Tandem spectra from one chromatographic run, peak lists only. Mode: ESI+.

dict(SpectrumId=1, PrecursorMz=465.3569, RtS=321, mz_array=[138.0618,165.0869,166.0608,167.0699,429.3759,430.0787,430.3762,432.3304,432.3652,465.3537], intensity_array=[398,633,1711,438,510,383,9999,384,4663,2695])

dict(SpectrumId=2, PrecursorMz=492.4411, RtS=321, mz_array=[102.1277,165.0912,307.1057,363.1723,419.2360,429.3722,447.3385,457.1713,475.2948,492.4435], intensity_array=[405,409,1013,2189,710,4853,856,495,1701,9999])

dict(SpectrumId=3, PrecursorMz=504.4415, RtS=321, mz_array=[74.0970,74.1013,149.0170,431.3555,469.3496], intensity_array=[2838,883,1252,7454,9999])

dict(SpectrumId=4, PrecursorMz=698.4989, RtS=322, mz_array=[119.0866,133.0637,267.2604,413.3236,519.3618,653.4344,698.4950], intensity_array=[1031,82,310,193,460,2546,9999])

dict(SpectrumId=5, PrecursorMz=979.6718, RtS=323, mz_array=[307.2622,309.2744,971.1639,979.6688], intensity_array=[240,241,962,9999])

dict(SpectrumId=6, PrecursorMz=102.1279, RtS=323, mz_array=[58.0691,60.0487,60.0850,74.0996,102.1301], intensity_array=[712,6337,1659,558,9999])

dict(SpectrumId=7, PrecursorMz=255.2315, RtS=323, mz_array=[81.0775,83.0895,153.0672,171.0672,202.1749,213.1344,237.0007,237.1855,255.2337], intensity_array=[512,2075,1056,4094,2427,2492,1752,3506,9999])

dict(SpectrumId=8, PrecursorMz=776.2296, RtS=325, mz_array=[266.9975,281.0509,341.0187,355.0715,371.1011,429.0871,445.1158,503.1086,741.1956,776.2295], intensity_array=[692,1701,1582,3867,3796,2164,2336,1432,1627,9999])

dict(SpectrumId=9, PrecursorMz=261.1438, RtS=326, mz_array=[98.9755,140.0049,141.0042,141.0461,159.9664,159.9985,160.0352,201.0666], intensity_array=[9999,2871,5522,480,2556,1023,3069,860])

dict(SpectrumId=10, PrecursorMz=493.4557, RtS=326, mz_array=[429.3817,430.3730,476.2891], intensity_array=[953,9999,502])

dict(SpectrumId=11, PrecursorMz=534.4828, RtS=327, mz_array=[88.0737,88.1143,144.1573,397.0468,499.2271,534.4792], intensity_array=[1228,9999,524,9994,1948,6049])

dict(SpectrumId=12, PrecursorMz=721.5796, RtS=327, mz_array=[101.1095,184.0735,185.0745,721.5775], intensity_array=[311,2649,96,9999])

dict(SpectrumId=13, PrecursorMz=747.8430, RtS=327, mz_array=[184.0715,309.2765,453.3557,575.5043,687.4943,689.5507,742.1724,747.8539], intensity_array=[5635,7337,295,999,3274,7601,1701,9999])

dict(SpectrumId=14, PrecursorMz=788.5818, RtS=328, mz_array=[184.0759,599.5056,603.5281,730.5346,771.5089,788.5729], intensity_array=[1703,2641,834,9999,490,7450])

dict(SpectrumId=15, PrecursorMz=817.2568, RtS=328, mz_array=[59.0648,219.1740,233.1934,338.2772,339.2825,730.5444,800.4976,817.2546], intensity_array=[785,161,83,100,100,1116,307,9999])

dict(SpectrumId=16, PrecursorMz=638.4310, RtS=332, mz_array=[88.1148,223.0520,271.2050,335.1763,453.1206,509.1824,565.2484,621.3073,638.4322], intensity_array=[1661,447,321,535,734,2400,1744,9999,7358])

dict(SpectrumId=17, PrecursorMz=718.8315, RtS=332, mz_array=[89.0583,133.0888,184.0730,265.2480,309.2779,310.2773,327.2034,603.5363,712.8201,718.8259], intensity_array=[557,1004,4366,549,9999,540,609,1354,2125,4854])

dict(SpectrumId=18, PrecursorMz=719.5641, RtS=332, mz_array=[184.0716,265.2468,269.1399,309.2794,310.2842,719.5597], intensity_array=[2556,166,125,1185,843,9999])

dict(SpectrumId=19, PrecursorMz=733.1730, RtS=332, mz_array=[184.0725,186.0739,283.2618,309.2797,591.5115,727.4919,733.1663], intensity_array=[4245,720,444,9878,3208,2135,9999])

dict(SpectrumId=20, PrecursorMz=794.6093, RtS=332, mz_array=[277.2098,483.3668,521.3500,589.4874,605.4989,631.4912,731.5575,759.5723,777.5911,794.6125], intensity_array=[1748,2693,7162,2416,3388,3076,1656,3315,9999,9428])

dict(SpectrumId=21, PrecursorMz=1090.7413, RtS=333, mz_array=[239.1555,309.2601,309.2787,309.2874,806.5015,986.4702,1082.2310,1090.7422], intensity_array=[95,215,1145,215,521,576,1006,9999])

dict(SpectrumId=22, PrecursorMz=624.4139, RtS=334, mz_array=[74.1003,313.2791,327.2513,337.2886,351.2147,473.3619,589.4783,589.5074,607.4613,624.4130], intensity_array=[1069,839,1166,836,2097,1114,4536,1059,1940,9999])

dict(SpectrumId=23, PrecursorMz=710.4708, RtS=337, mz_array=[164.0155,547.4659,547.4799,569.4479,710.4673], intensity_array=[825,251,754,2051,9999])

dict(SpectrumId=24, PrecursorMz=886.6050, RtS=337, mz_array=[102.1303,103.0869,626.5047,739.4388,886.6082], intensity_array=[193,715,180,520,9999])

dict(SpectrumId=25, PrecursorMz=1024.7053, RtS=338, mz_array=[264.2700,309.2791,502.4878,520.5090,538.5161,682.5573,844.6071,1006.6669,1016.1843,1024.7012], intensity_array=[235,942,105,1378,225,164,360,1448,620,9999])

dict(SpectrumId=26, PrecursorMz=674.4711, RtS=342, mz_array=[265.2487,309.2776,310.2804,463.2516,586.4019,613.2437,663.1274,668.7962,669.1303,674.4745], intensity_array=[357,7485,420,278,375,479,448,1101,701,9999])

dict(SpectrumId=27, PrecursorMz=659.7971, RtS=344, mz_array=[133.0818,177.1144,309.2783,310.2787,375.1970,496.4402,654.1215,654.1443,654.4593,659.7921], intensity_array=[836,375,9999,446,327,1160,1116,396,1512,4863])

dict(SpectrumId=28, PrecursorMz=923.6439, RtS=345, mz_array=[177.1111,199.0993,283.2634,309.2779,476.3234,806.5594,888.6298,906.6077,915.1226,923.6438], intensity_array=[113,86,1172,1160,110,98,83,266,1676,9999])

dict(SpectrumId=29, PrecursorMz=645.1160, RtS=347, mz_array=[89.0570,133.0859,265.2547,283.2664,309.2776,353.2970,375.1995,639.4474], intensity_array=[511,677,1029,456,9999,339,699,2966])

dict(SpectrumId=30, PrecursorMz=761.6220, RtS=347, mz_array=[184.0725,576.5007,703.5715,761.6308], intensity_array=[2478,2544,9999,1120])

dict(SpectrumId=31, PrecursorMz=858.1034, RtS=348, mz_array=[283.2629,309.2804,310.2808,756.5284,762.5945,849.0643,849.0889,849.1118,849.5916,858.1031], intensity_array=[3049,2445,683,457,382,525,484,726,2433,9999])

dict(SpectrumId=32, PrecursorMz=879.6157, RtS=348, mz_array=[133.0883,283.2630,309.2766,602.4997,602.5199,844.6326,862.5560,862.6107,871.1069,879.6125], intensity_array=[239,1468,1741,299,586,471,214,442,2101,9999])

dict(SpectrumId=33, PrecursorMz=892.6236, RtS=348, mz_array=[133.0873,309.2790,353.0329,615.5532,728.5292,857.6689,875.6098,884.1157,884.6036,892.6230], intensity_array=[270,3796,170,243,489,398,179,1982,449,9999])

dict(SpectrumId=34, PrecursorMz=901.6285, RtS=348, mz_array=[59.0621,283.2614,309.2821,446.3754,645.4438,893.1195,901.6320], intensity_array=[80,1677,1192,219,132,1345,9999])

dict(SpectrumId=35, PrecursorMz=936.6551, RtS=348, mz_array=[133.0829,309.2779,353.3050,459.2918,589.4733,639.4529,883.6866,919.6376,928.1444,936.6494], intensity_array=[81,2578,87,86,117,101,125,102,1019,9999])

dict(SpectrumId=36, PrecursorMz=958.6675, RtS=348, mz_array=[133.0830,177.1147,309.2782,353.3033,419.2294,591.4426,771.4598,905.6831,950.1526,958.6665], intensity_array=[125,121,2385,140,154,110,162,97,1094,9999])

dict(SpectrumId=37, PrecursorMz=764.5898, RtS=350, mz_array=[184.0733,577.5205,578.5223,579.5248,623.5027,706.5365], intensity_array=[2051,1288,1740,9751,1243,9999])

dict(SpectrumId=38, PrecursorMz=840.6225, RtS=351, mz_array=[184.0728,782.5677,840.6222], intensity_array=[1416,9999,8725])

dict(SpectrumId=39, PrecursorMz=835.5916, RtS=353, mz_array=[184.0705,283.2633,309.2772,605.5473,650.5219,690.4987,827.0478,827.0756,827.0999,835.5901], intensity_array=[338,926,1031,1648,765,391,208,538,252,9999])

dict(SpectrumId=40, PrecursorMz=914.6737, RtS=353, mz_array=[133.0856,265.2548,309.2781,335.2951,353.3057,503.3123,520.3325,654.5596,906.1226], intensity_array=[364,304,9999,349,499,551,301,450,4958])

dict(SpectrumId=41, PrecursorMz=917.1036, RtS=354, mz_array=[309.2786,310.2802,311.2768,591.4935,603.5180,617.5160,617.5575,639.5347,898.9902,908.1425], intensity_array=[9999,4363,1662,5346,1714,3467,2168,1764,1673,1682])

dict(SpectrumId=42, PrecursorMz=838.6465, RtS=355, mz_array=[651.5334,652.5374,653.5417,838.6393], intensity_array=[696,1460,9999,1258])

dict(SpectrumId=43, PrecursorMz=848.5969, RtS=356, mz_array=[309.2788,549.4868,551.4967,615.4803,733.5527,788.4875,831.6268,840.0892,840.5952,848.5970], intensity_array=[2295,235,214,199,715,250,263,1020,258,9999])

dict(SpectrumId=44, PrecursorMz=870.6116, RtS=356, mz_array=[133.0853,309.2780,503.3868,547.4028,573.4851,853.7373,862.0920,870.6115], intensity_array=[182,3252,121,113,120,100,1512,9999])

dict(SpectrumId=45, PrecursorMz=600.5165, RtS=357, mz_array=[151.1493,184.0706,217.1940,253.2066,285.2499,313.2733,327.2511,565.4872,583.4969,600.5126], intensity_array=[428,473,685,924,588,4741,4697,9999,2243,1544])

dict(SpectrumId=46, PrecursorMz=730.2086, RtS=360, mz_array=[125.0020,184.0735,549.4858,571.4643,668.4932,668.5218,695.4518,705.6039,706.5793,727.5574], intensity_array=[724,9999,396,404,1383,437,445,2319,599,7428])

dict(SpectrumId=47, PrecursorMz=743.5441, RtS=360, mz_array=[146.9819,184.0720,571.4562,601.5150,602.5110,695.4457,695.4751,732.5508], intensity_array=[451,3739,2372,855,2885,2451,490,9999])

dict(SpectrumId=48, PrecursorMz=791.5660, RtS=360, mz_array=[184.0738,283.2642,309.2784,606.5497,732.5480,733.5558,791.5672], intensity_array=[1284,481,449,617,1582,9999,4338])

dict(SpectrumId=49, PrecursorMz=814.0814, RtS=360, mz_array=[283.2615,309.2799,310.2817,341.3009,342.3134,627.5221,628.5377,805.0518,805.5620,814.0825], intensity_array=[2954,2638,890,735,805,808,9035,1221,1724,9999])

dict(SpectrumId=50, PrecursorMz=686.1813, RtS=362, mz_array=[207.0317,223.0608,266.9963,281.0509,297.0814,341.0211,355.0708,371.0989,429.0869,686.1808], intensity_array=[1061,1260,945,3017,772,1081,7499,4172,1389,9999])

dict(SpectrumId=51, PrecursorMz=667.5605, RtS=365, mz_array=[59.0633,309.2776,552.5188,622.3084,667.5649], intensity_array=[1189,1191,455,1207,9999])

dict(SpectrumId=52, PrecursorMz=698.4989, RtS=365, mz_array=[119.0855,311.2581,337.2674,547.3965,681.4692,698.5001], intensity_array=[2232,378,361,521,9999,6952])

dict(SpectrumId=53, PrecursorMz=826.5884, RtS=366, mz_array=[133.0876,309.2786,627.5336,641.5517,739.4493,758.5602,773.6311,782.5735,818.0734,826.5829], intensity_array=[168,3300,1185,257,317,176,142,152,1616,9999])

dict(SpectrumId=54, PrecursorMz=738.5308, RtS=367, mz_array=[309.2820,563.4647,597.4875,721.5541,730.0024], intensity_array=[2057,666,9999,348,467])

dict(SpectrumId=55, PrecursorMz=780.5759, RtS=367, mz_array=[146.9822,575.5040,597.4851,721.4763,759.5751,760.5805], intensity_array=[799,2296,8080,9999,429,391])

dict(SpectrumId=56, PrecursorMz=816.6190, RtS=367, mz_array=[184.0729,627.5314,758.5674,816.6195], intensity_array=[1404,1203,9999,1977])

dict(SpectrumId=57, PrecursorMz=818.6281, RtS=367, mz_array=[184.0742,629.5363,759.5736,760.5729,780.5427,818.6306], intensity_array=[1067,762,1629,9999,456,1932])

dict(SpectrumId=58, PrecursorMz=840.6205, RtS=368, mz_array=[184.0741,653.5547,655.5569,782.5704,840.6083], intensity_array=[1158,308,1366,9999,3369])

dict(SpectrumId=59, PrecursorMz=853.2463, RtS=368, mz_array=[281.0577,355.0678,356.0695,357.0645,358.0706,372.1016,430.1005,448.1149,818.2115,853.2457], intensity_array=[602,1094,1324,1207,644,937,558,682,1208,9999])

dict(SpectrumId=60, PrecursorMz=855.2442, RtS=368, mz_array=[283.0482,297.0913,357.0637,358.0584,374.0996,376.0903,448.1219,547.3937,819.6091,820.2077], intensity_array=[1057,2528,1583,1586,2836,2708,887,1470,3600,9999])

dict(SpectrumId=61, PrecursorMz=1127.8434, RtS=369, mz_array=[184.0689,680.4843,717.5902,739.5629,739.5853,758.5735,759.5637,780.5392,784.5617,1127.8540], intensity_array=[983,1772,5336,554,4711,1683,936,1139,951,9999])

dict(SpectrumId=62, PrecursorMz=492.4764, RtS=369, mz_array=[236.2350,251.0487,264.2705,282.2743,307.1035,363.1678,419.2247,429.3754,475.2961,492.4724], intensity_array=[3825,1122,2182,1057,1034,2174,1368,2317,2829,9999])

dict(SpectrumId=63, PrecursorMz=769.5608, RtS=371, mz_array=[184.0724,575.4999,597.4889,721.4717,758.5614,759.5553], intensity_array=[2081,303,892,1188,9999,348])

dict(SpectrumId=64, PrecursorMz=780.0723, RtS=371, mz_array=[184.0703,488.3275,597.4734,597.5057,721.4738,758.5399,758.5645,758.6247,759.5651,760.5817], intensity_array=[3889,631,6631,1696,9779,1573,9999,1180,4724,3741])

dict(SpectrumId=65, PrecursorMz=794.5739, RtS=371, mz_array=[184.0724,339.2847,341.3037,503.3388,605.5475,758.5701,759.5590,777.5896,780.5593,794.5828], intensity_array=[1980,1433,1376,1000,2895,2817,818,1150,2390,9999])

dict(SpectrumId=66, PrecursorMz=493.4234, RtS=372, mz_array=[81.0691,95.0908,166.0918,183.1731,237.2404,420.2404,430.3741,493.4285], intensity_array=[325,176,581,326,695,493,3662,9999])

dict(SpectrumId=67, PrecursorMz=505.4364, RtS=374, mz_array=[59.0640,429.3722,445.3593,505.4310], intensity_array=[8632,1431,1942,9999])

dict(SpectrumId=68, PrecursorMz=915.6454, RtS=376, mz_array=[133.0832,309.2771,311.2950,469.3722,784.5742,784.6027,897.6838,907.1292,912.5129,915.6523], intensity_array=[133,1039,1182,175,626,491,208,724,140,9999])

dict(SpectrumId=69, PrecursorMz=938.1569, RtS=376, mz_array=[133.0870,309.2775,311.2935,628.4561,784.6480,866.6896,884.6970,902.7007,929.1561,938.1561], intensity_array=[637,1755,1980,509,442,664,1844,440,825,9999])

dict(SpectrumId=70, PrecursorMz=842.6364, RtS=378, mz_array=[184.0728,784.5833,842.6360], intensity_array=[1311,9999,3296])

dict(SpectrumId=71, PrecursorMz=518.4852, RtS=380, mz_array=[250.2541,262.2513,264.2676,280.2626,483.4260,488.4772,500.4755], intensity_array=[706,9999,1406,1277,1676,575,458])

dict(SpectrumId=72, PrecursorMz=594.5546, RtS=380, mz_array=[59.0650,285.2397,518.4798,559.4849,594.5569], intensity_array=[1721,339,914,1582,9999])

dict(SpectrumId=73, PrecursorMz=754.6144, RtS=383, mz_array=[184.0708,439.3398,463.3398,571.5201,581.5345,582.5417,613.5162,695.5159,737.5770,737.6038], intensity_array=[3879,4469,3319,8316,3673,9626,4527,9999,2640,2028])

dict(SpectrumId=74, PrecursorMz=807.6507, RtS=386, mz_array=[184.0725,602.5162,605.5490,624.4968,696.3152,734.5663,748.4953,754.6129,772.5959,790.5731], intensity_array=[7551,672,2829,3420,903,9999,1517,677,1369,1886])

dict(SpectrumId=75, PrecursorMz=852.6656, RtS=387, mz_array=[521.3856,553.3712,579.3913,579.5262,653.5574,735.5733,771.6229,794.5844,799.6183,852.6581], intensity_array=[954,721,543,1986,770,1073,619,613,1135,9999])

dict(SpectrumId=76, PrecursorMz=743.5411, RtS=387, mz_array=[184.0736,185.0766,601.5172,602.5220], intensity_array=[9999,1725,559,5776])

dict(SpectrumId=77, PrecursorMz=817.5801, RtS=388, mz_array=[184.0724,630.5469,631.5394,631.5563,632.5645,676.5509,734.5659,757.5618,759.5791,817.5818], intensity_array=[848,523,319,294,4660,330,1061,727,1128,9999])

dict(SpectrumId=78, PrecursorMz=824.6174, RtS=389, mz_array=[184.0722,227.1283,507.3636,509.3883,525.3811,619.5203,766.5699,771.6112,789.6130,807.6203], intensity_array=[2337,710,837,1713,1080,1027,9999,1224,3421,2519])

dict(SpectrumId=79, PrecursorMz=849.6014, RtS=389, mz_array=[309.2840,311.2955,605.5408,734.5583,734.5913,789.4893,832.6124,841.0750,841.1038,849.6025], intensity_array=[1933,2406,1839,775,2066,4758,1016,680,1084,9999])

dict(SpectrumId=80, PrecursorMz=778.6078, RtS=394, mz_array=[277.2123,465.3626,467.3679,505.3499,589.4810,593.5464,637.5195,718.5688,760.5800,761.5841], intensity_array=[1185,1295,1837,3167,2157,1293,1165,2196,3352,9999])

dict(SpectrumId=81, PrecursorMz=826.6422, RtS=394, mz_array=[184.0733,553.3773,579.5167,627.5148,627.5396,641.5496,766.5784,768.5845,773.5851,808.6086], intensity_array=[1710,1219,581,582,727,543,817,9999,448,534])

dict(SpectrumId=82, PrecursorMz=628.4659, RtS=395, mz_array=[133.0894,283.2623,309.2793,313.2566,313.2740,355.2762,593.5055,593.5197,619.9572,628.4707], intensity_array=[550,2568,6054,422,1237,900,1454,3134,3269,9999])

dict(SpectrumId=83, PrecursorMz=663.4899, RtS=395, mz_array=[155.0656,309.2786,548.4823,551.3386,663.4885], intensity_array=[201,6659,486,217,9999])

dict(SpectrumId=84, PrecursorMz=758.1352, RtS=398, mz_array=[184.0732], intensity_array=[9999])

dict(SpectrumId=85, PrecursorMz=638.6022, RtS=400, mz_array=[279.1123,283.2621,311.2928,335.1760,453.1221,509.1862,565.2466,603.5282,621.3094,638.6053], intensity_array=[779,1808,2097,445,526,1957,1452,487,9652,9999])

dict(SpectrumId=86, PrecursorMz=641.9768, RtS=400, mz_array=[309.2799,310.2832,641.9718], intensity_array=[8754,2807,9999])

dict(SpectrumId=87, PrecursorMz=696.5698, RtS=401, mz_array=[383.3150,397.2965,407.3210,409.3323,579.5373,581.5386,591.5010,623.3952,661.5444,696.5712], intensity_array=[635,754,1418,2077,911,9999,4526,1620,834,3567])

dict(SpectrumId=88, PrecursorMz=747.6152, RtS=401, mz_array=[170.0602,184.0730,185.0725,463.2261,577.5146,578.5173,606.4890,606.5342,704.4592,747.6126], intensity_array=[725,3881,1514,898,1337,7143,685,1713,1107,9999])

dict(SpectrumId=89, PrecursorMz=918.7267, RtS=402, mz_array=[589.4781,605.4762,609.4462,627.4723,765.6026,787.6060,865.6930,883.7043,900.6580,918.7300], intensity_array=[2019,505,1014,909,474,691,7821,5380,554,9999])

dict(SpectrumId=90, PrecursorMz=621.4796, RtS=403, mz_array=[271.2053,309.2786,509.1776,509.1959,565.2496,621.4766], intensity_array=[273,8290,374,291,555,9999])

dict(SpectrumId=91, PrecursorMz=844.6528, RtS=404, mz_array=[184.0731,786.5964,844.6503], intensity_array=[1261,9999,1857])

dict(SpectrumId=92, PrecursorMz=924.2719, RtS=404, mz_array=[281.0501,341.0208,355.0690,371.0976,429.0911,445.1246,870.7209,888.7192,889.2401,924.2649], intensity_array=[934,494,1639,1343,1305,600,493,598,532,9999])

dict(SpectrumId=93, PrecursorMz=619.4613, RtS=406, mz_array=[265.2524,309.2802,619.4669], intensity_array=[566,9999,8110])

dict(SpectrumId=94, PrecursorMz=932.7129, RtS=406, mz_array=[293.2106,589.4854,605.4772,641.4389,659.4440,879.6846,881.6734,897.6721,915.6933,932.7098], intensity_array=[654,563,1722,592,1313,378,666,2051,731,9999])

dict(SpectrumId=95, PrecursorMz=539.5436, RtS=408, mz_array=[252.2697,253.2718,264.2687,265.2720,282.2798,283.2819,491.4979,503.5000,521.4551,521.5107], intensity_array=[417,494,4616,5170,484,688,361,1105,324,9999])

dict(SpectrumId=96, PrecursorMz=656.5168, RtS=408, mz_array=[309.0453,335.2583,337.2725,383.2740,439.3415,467.3802,591.3745,603.5403,639.4943,656.5229], intensity_array=[969,2297,3779,1022,1105,1145,1294,1069,2250,9999])

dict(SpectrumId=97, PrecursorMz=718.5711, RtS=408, mz_array=[184.0730,577.5175,718.5659], intensity_array=[2486,6279,9999])

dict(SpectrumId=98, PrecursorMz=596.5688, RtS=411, mz_array=[299.2228,325.2382,353.2655,379.2854,407.3156,409.3274,463.3783,491.4095,519.4390,596.5719], intensity_array=[8637,3160,2706,9999,4341,2667,2527,4958,6151,3236])

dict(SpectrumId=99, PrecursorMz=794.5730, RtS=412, mz_array=[184.0736,653.5469], intensity_array=[7559,9999])

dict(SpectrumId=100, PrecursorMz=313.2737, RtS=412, mz_array=[57.0729,65.0423,71.0917,91.0561,109.1028,110.0591,149.0238,205.0846,296.2204,313.2743], intensity_array=[358,302,466,4279,352,202,6244,2140,662,9999])

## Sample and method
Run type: pooled QC
Method: positive ion mode
Project: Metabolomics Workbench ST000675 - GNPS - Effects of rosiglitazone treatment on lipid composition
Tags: Metabolomics Workbench, ST000675, MS analysis
